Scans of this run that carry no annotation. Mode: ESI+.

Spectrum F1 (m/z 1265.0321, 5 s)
644.008	100%
645.013	14%
646.021	10%
1065.580	6%
941.715	5%
1102.331	5%
643.688	5%
1170.892	4%
884.319	4%
890.201	3%

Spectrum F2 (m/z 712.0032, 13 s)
644.011	100%
226.949	33%
242.923	27%
200.952	25%
90.975	24%
708.816	14%
304.909	10%
645.014	10%
386.235	9%
165.011	9%
414.839	9%
528.888	8%
635.845	8%
646.027	8%
402.921	8%
705.763	7%
484.845	7%
476.866	6%
336.927	5%
402.302	5%
411.810	5%
442.843	5%

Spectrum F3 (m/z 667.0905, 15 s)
622.029	100%
623.032	20%
615.768	11%
398.243	9%
350.873	8%
540.001	8%
576.363	7%
465.856	6%
622.971	6%
270.940	6%
496.002	6%
591.755	6%
331.950	5%
207.952	5%
351.923	5%
619.883	5%
532.806	4%
621.972	4%
478.000	4%
504.821	4%
574.639	4%
289.947	4%

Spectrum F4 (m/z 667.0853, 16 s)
622.027	100%
623.040	25%
622.992	10%
504.869	8%
463.890	7%
519.802	6%
608.790	6%
460.891	5%
229.927	5%
353.839	5%
593.897	5%
624.036	5%
504.716	4%
540.019	4%
390.994	3%
546.108	3%
118.970	3%
417.892	3%

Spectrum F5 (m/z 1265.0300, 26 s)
644.009	100%
645.013	26%
643.942	12%
644.935	8%
1002.740	7%
1058.120	7%
227.954	7%
818.631	6%
1166.586	6%
1126.640	5%
480.833	5%
657.910	5%
1008.626	5%
823.189	4%
961.343	4%
752.647	4%
1215.839	4%
1091.648	4%
1210.437	4%
435.888	3%
1038.672	3%

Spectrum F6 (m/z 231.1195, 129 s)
231.121	100%
192.899	12%
214.037	10%
225.742	5%

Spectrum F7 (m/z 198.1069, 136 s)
198.107	100%
138.066	14%
139.065	2%
176.066	1%
195.094	1%
189.076	1%
177.030	1%
117.953	1%
148.048	1%

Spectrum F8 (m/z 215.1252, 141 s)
215.127	100%
134.904	6%
213.206	5%

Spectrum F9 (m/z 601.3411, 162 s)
301.176	100%
302.173	49%
298.161	16%
436.710	9%
435.171	9%
303.185	9%
271.125	8%
262.919	8%
301.113	8%
359.725	8%
558.014	8%
428.867	7%
434.905	6%
420.826	5%
286.153	5%
372.031	5%
316.349	4%
496.770	4%
545.778	4%

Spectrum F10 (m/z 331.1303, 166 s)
331.131	100%
182.064	10%
283.126	5%
316.107	5%
300.168	4%
298.156	4%
120.081	3%
150.091	3%
152.088	3%
272.150	3%
258.135	2%
230.133	2%
149.067	2%
182.039	2%
273.149	1%
181.056	1%
255.119	1%
317.109	1%
274.161	1%
224.934	1%
329.116	1%
315.892	1%

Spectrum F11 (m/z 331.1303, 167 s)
331.131	100%
283.126	5%
182.064	3%
258.135	3%
297.147	3%
315.098	2%
273.152	2%
329.111	2%
282.119	2%
299.158	2%
272.144	2%
316.100	2%
152.090	2%
300.163	1%
150.087	1%
325.370	1%
183.055	1%
250.897	1%
120.077	1%
181.050	1%
113.068	1%
229.124	1%

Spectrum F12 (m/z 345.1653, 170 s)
345.167	100%
198.059	30%
168.099	11%
151.097	10%
315.114	8%
270.115	7%
330.135	7%
149.070	5%
283.085	5%
114.915	5%
199.064	5%
297.105	4%
269.110	4%
180.055	4%
313.145	4%
80.946	4%
311.114	4%
326.093	4%
206.913	4%
179.032	4%
183.063	3%
150.088	3%

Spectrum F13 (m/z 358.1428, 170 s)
300.166	100%
358.143	61%
285.142	40%
152.090	30%
299.163	19%
167.039	13%
255.131	12%
188.096	11%
301.161	10%
284.131	8%
232.833	8%
261.952	8%
286.135	7%
270.167	7%
318.216	6%
313.055	5%

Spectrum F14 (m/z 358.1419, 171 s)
358.143	100%
300.169	40%
299.157	21%
285.141	18%
152.089	12%
283.133	11%
149.086	5%
281.149	4%
165.077	4%
301.177	4%
298.139	4%
286.155	4%
237.895	3%
289.116	3%
136.075	3%
314.825	3%
280.104	3%
298.836	3%
274.853	3%
270.154	2%

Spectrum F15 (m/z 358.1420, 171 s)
358.142	100%
300.165	72%
285.142	43%
299.158	26%
152.090	14%
283.133	9%
271.167	9%
266.120	7%
121.085	6%
303.180	6%
242.997	6%
240.102	5%
153.098	5%
165.099	5%
331.960	4%
238.920	4%
333.123	4%
155.003	4%
301.170	4%
331.136	4%
356.411	4%
311.928	4%

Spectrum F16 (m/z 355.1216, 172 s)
300.173	100%
297.141	88%
149.087	43%
83.014	33%
215.114	33%
152.085	30%
281.125	30%
255.127	27%
149.065	21%
242.124	21%
314.863	21%
284.138	19%
165.092	18%
227.139	17%
299.153	17%

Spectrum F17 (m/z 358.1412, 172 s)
358.141	100%
300.166	24%
285.142	19%
299.160	12%
152.090	12%
284.130	11%
281.141	4%
271.152	3%
297.689	3%
216.129	3%
221.986	2%
136.072	2%
297.148	2%
283.152	2%
122.095	2%
286.144	2%
192.063	2%
307.985	2%
224.938	2%
315.083	2%
242.115	2%
286.908	2%

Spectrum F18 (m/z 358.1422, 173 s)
358.141	100%
300.167	28%
285.142	15%
299.154	12%
257.151	10%
270.149	9%
301.177	7%
267.096	6%
269.154	6%
286.153	6%
356.132	6%
152.089	5%
241.864	5%
238.848	4%
291.015	4%
230.136	4%
228.141	4%
299.992	4%
271.164	4%
136.073	4%
205.042	3%
255.128	3%

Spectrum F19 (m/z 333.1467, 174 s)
333.146	100%
331.132	39%
182.064	32%
152.088	11%
150.089	9%
300.167	8%
120.081	8%
214.921	5%
184.061	5%
235.941	4%
301.170	4%
151.096	4%
300.196	3%
153.097	3%
271.129	3%
195.040	3%
170.106	3%
302.165	3%
211.873	2%
117.121	2%
136.074	2%
135.065	2%

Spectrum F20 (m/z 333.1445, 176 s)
333.144	100%
331.135	71%
182.063	42%
150.095	36%
331.210	29%
300.166	19%
120.083	19%
331.184	15%
273.142	11%
285.133	10%
230.992	10%
152.090	9%
292.962	9%
151.099	9%
293.147	9%
83.021	9%
105.024	9%
300.105	9%
136.074	8%
169.043	8%
303.869	7%
151.081	6%

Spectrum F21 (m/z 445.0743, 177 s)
182.067	100%
301.173	16%
300.163	16%
322.879	15%
164.006	13%
133.086	11%
364.960	11%
309.083	10%
365.089	10%
296.970	9%
404.960	9%
258.149	9%
384.945	9%
388.973	8%
365.033	7%
252.894	7%
406.863	7%
365.120	6%
306.906	6%
324.906	6%
364.846	5%

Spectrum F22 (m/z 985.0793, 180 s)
364.067	100%
366.061	55%
644.014	55%
365.064	26%
367.059	23%
334.054	15%
858.272	7%
756.743	6%
352.075	6%
744.590	5%
354.030	5%
917.365	5%
867.233	5%
895.064	5%
645.023	5%
790.763	5%
863.953	4%
719.806	4%
872.343	4%
644.741	3%
713.966	3%
836.705	3%

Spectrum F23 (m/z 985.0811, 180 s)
364.062	100%
366.060	36%
644.012	29%
365.070	25%
334.051	11%
643.970	7%
233.265	4%
367.070	4%
280.968	4%
299.871	3%
335.053	3%
818.680	3%

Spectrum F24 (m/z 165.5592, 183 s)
84.956	100%
102.971	36%
143.995	25%

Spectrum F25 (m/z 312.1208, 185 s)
312.121	100%
277.154	12%
230.062	6%
310.088	4%
177.026	4%
268.100	3%
262.937	3%
219.136	3%
293.020	3%
252.800	3%
194.094	3%
204.938	3%
271.095	3%
151.078	3%
295.095	3%
297.091	2%
212.924	2%

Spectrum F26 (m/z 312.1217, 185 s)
312.120	100%
194.092	6%
235.114	4%
215.141	3%
210.923	3%
248.882	3%
242.965	3%
177.030	3%
277.146	3%
149.057	2%
191.074	2%
267.018	2%
293.240	2%
267.885	2%
83.018	2%
210.952	2%
234.112	2%
267.080	2%
252.956	2%
213.007	2%
80.947	1%

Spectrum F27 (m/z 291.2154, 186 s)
291.216	100%
215.142	12%
140.071	7%
187.116	7%
80.948	6%
153.154	6%
274.213	6%
121.011	5%
160.084	5%
183.112	5%
205.042	4%
154.001	4%
275.199	4%
190.848	4%
280.934	4%
245.171	3%
213.129	3%
273.097	3%
265.022	3%
249.102	3%
152.991	3%
229.046	3%

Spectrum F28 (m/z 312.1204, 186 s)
277.157	100%
271.988	72%
83.021	70%
174.953	62%
208.848	60%
213.979	48%
310.237	42%
274.319	36%

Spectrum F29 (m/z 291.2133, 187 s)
291.214	100%
265.080	15%
215.144	14%
139.075	11%
266.117	10%
214.144	9%
80.949	8%
273.206	6%
218.222	5%
221.917	5%

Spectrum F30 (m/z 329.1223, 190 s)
295.141	100%
314.090	99%
307.211	36%
315.087	36%
272.060	33%
288.920	29%
267.154	27%
294.125	26%
236.954	26%
248.053	26%
306.959	26%
299.074	24%
297.042	22%
296.146	22%
263.034	20%
272.112	20%
272.147	20%
289.083	19%
176.965	19%
299.134	19%
171.012	15%
321.005	14%

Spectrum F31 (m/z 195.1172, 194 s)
195.116	100%
177.031	13%
159.023	12%
170.985	10%
98.985	9%
152.975	7%
83.021	6%
178.027	5%
99.984	5%
134.965	5%
177.094	4%
135.043	4%
188.990	4%
80.949	3%
167.087	3%
107.047	3%
176.919	3%
151.057	3%
139.052	3%
109.101	3%
160.008	3%
138.045	2%

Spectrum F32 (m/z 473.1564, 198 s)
473.157	100%
382.173	9%
286.972	9%
300.168	7%
470.257	7%
439.129	7%
470.128	7%
471.325	7%
471.447	7%
471.278	6%
274.948	6%
327.041	5%
327.144	5%
411.139	5%
240.943	5%
310.119	5%
377.045	5%
419.003	5%
383.184	4%
306.088	4%
413.158	4%
290.982	4%

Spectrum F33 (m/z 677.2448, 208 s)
331.131	100%
677.243	24%
156.950	16%
297.142	14%
270.132	14%
300.165	13%
332.136	12%
330.117	12%
285.151	11%
301.225	11%
152.088	9%
209.164	9%
439.010	9%
508.804	9%
191.012	8%
348.034	8%
606.741	8%
542.828	7%
300.223	7%
517.757	7%
618.731	7%
286.148	6%

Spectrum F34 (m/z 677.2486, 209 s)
331.133	100%
300.167	47%
677.248	26%
328.109	16%
332.131	15%
364.112	12%
301.172	12%
297.153	10%
182.066	10%
330.124	9%
285.145	8%
365.113	6%
347.121	6%
674.225	6%
503.842	6%
494.959	6%
295.914	5%
559.409	5%
333.127	5%
107.965	4%
166.060	4%
471.739	4%

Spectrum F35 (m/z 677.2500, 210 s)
331.130	100%
300.166	65%
285.146	54%
365.111	34%
677.252	31%
301.174	31%
182.063	25%
332.134	18%
361.096	15%
674.232	14%
152.091	12%
183.026	12%
559.978	12%
197.109	11%
506.924	11%
200.959	11%
262.953	11%
285.315	11%
546.600	11%
284.134	10%
316.108	10%
328.978	10%

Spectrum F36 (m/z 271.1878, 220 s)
271.189	100%
255.160	17%
141.815	12%
196.172	10%
88.076	9%
195.968	9%
181.117	8%
195.140	7%
90.053	7%
210.903	6%

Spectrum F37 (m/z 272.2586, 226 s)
272.261	100%
254.252	81%
118.087	10%
154.136	10%
255.247	10%
195.143	8%
189.117	7%
250.096	7%
229.164	6%

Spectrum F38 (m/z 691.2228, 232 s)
299.121	100%
314.150	61%
296.106	29%
300.128	14%
389.242	14%
133.091	13%
512.871	13%
590.258	12%
372.165	10%
515.248	10%
418.979	10%
264.861	10%
299.067	10%
298.107	10%
427.689	10%
691.229	10%
506.802	9%
548.853	9%
612.649	9%
605.658	9%
526.793	8%
627.771	8%

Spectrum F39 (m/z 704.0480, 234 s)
644.013	100%
645.014	19%
643.953	11%
646.008	7%
226.954	4%
496.865	3%
658.797	3%
188.924	3%
647.002	3%
328.934	3%

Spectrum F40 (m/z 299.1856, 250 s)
299.187	100%
263.134	10%
257.246	8%
253.176	7%
255.104	6%
169.162	6%
216.951	6%
276.075	6%
297.170	6%
239.227	5%
124.083	4%
274.939	4%
182.028	4%

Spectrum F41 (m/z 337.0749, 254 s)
337.073	100%
335.220	21%
324.062	15%
97.105	11%
217.865	10%
147.079	9%
90.975	7%
321.203	6%
243.110	5%

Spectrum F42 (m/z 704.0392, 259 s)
644.013	100%
292.888	12%
645.008	12%
599.730	10%
644.882	9%
209.961	9%
578.749	9%
643.882	9%
644.704	8%
672.502	8%
643.955	8%
196.901	7%
646.991	7%
654.035	7%
579.976	6%
660.987	6%
482.892	6%
646.661	5%
84.909	5%
469.881	5%
598.975	5%
444.967	5%

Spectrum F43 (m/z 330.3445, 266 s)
330.341	100%
230.963	14%
107.962	12%
121.013	12%
244.908	10%
242.195	9%
223.124	9%
302.950	9%
152.952	7%
224.127	7%
271.122	6%
215.107	5%
299.175	5%

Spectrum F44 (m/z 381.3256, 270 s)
381.326	100%
259.884	14%
366.301	11%
282.874	10%
379.255	10%
194.938	10%
279.083	9%
379.208	9%
363.320	8%

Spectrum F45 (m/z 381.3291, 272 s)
381.330	100%
165.088	12%
345.196	11%
379.245	11%
159.004	10%
145.031	8%
166.891	8%
194.918	8%
237.090	8%
359.243	7%
216.950	6%
379.305	5%

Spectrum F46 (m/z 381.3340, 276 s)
381.332	100%
341.205	10%
240.927	9%
338.837	9%
249.931	7%
365.293	7%
368.810	7%
344.897	5%

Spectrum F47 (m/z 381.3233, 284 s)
348.301	100%
365.303	69%
379.258	67%
194.924	61%
107.967	54%
370.718	52%
345.196	46%
166.105	43%
321.184	43%
321.237	37%
363.307	31%

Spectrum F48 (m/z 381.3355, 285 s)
381.333	100%
121.029	13%
348.304	12%
216.859	11%
194.917	11%
184.902	10%
365.305	10%
232.048	9%
343.186	9%
342.977	7%
325.240	5%

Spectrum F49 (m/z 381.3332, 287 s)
381.330	100%
194.919	8%
355.770	5%
123.043	5%
365.298	5%
369.019	5%
113.013	4%
196.863	4%
277.225	4%
80.950	4%
282.845	4%
353.396	4%
198.865	4%
345.228	4%
132.044	3%
363.311	3%
264.055	3%
82.942	3%
366.289	3%

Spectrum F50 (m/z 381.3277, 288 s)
381.330	100%
168.065	7%
287.352	7%
279.838	7%
146.016	6%
193.122	6%
286.920	6%
360.794	6%
320.871	6%
363.238	5%
352.871	3%

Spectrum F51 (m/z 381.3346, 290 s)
115.965	100%
233.882	65%
363.324	57%
329.032	53%
321.239	52%
354.861	52%
167.030	50%
118.074	48%
207.884	37%
364.313	35%

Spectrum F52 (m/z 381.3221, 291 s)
363.323	100%
365.299	69%
285.155	51%
83.020	50%
323.901	46%
233.190	44%
145.049	43%
379.223	38%
364.321	37%

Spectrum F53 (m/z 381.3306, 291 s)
381.332	100%
365.298	13%
314.009	8%
363.330	8%
265.146	7%
374.874	6%
361.951	6%
80.945	4%
366.292	4%
374.279	4%
379.321	3%

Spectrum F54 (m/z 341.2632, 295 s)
240.236	100%
131.926	95%
307.301	85%
339.355	71%
339.255	68%
180.892	56%
201.125	56%
193.090	51%
265.043	44%

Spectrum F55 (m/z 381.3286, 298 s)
381.331	100%
320.081	7%
347.287	7%
186.010	6%
343.214	6%
207.011	5%
363.315	5%
366.280	4%
346.290	4%
276.936	3%
321.957	3%

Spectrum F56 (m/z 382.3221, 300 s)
322.270	100%
365.298	100%
250.879	84%
355.927	84%
256.816	75%
271.151	63%
245.975	56%

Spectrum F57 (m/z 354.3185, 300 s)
331.303	100%
332.309	30%
77.005	27%
295.282	24%
313.292	19%
85.046	18%
127.096	15%
147.081	15%
349.305	14%
97.044	13%
314.297	13%
354.321	12%
117.072	11%
269.859	10%
101.037	10%
333.309	10%
112.069	9%
89.032	9%
113.075	9%
167.171	9%
133.084	8%
315.294	8%

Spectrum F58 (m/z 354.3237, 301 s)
331.303	100%
354.321	21%
313.288	18%
117.072	13%
127.095	12%
333.303	9%
99.063	9%
114.081	9%
349.314	8%
113.079	8%
79.021	8%
330.884	8%
332.309	8%
314.286	8%
296.290	7%
234.196	7%
253.108	6%
108.041	6%
101.031	6%
351.306	6%
77.004	6%
118.081	5%

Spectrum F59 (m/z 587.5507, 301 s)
587.551	100%
452.767	12%
520.739	11%
585.274	11%
198.861	10%
223.093	10%
255.141	9%
496.741	8%
527.807	8%
258.813	8%
402.862	8%
414.233	8%
445.901	8%
263.160	7%
485.737	7%
336.902	6%
531.361	6%
372.076	6%
547.000	5%

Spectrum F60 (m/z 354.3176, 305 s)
331.303	100%
131.091	37%
295.279	24%
313.294	24%
147.083	19%
314.297	19%
332.307	16%
133.080	12%
311.121	11%
89.041	10%
127.093	10%
93.037	9%
113.076	9%
139.154	9%
315.286	9%
97.048	9%
307.306	9%
181.125	8%
163.118	8%
312.374	8%
83.085	8%
145.110	8%

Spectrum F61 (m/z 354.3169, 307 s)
331.305	100%
354.321	50%
313.296	44%
332.309	29%
295.280	18%
75.026	16%
131.090	16%
349.313	15%
89.040	14%
129.072	12%
101.046	11%
95.016	11%
117.071	11%
127.094	10%
314.301	9%
113.078	8%
288.933	8%
235.254	8%
101.115	7%
311.184	7%
257.220	7%
111.116	6%

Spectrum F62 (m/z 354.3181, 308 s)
331.306	100%
354.320	60%
313.293	50%
332.307	24%
99.061	18%
77.005	15%
333.300	9%
131.088	8%
175.145	7%
177.793	7%
121.070	7%
113.076	7%
140.154	7%
350.302	6%
129.075	6%
95.013	6%
272.252	6%
89.042	6%
75.026	6%
167.182	5%
139.095	5%
169.192	5%

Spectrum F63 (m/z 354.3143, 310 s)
331.306	100%
354.318	44%
313.294	28%
338.338	28%
332.311	24%
95.014	20%
131.088	18%
314.296	12%
129.072	11%
125.136	11%
349.314	11%
97.099	11%
117.076	10%
147.083	10%
83.089	9%
333.316	9%
321.322	7%
293.283	7%
148.085	7%
127.099	6%
165.022	6%
167.177	6%

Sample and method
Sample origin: Homo sapiens
Instrument: maXis
Run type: standard
Study: DrugMetabolism
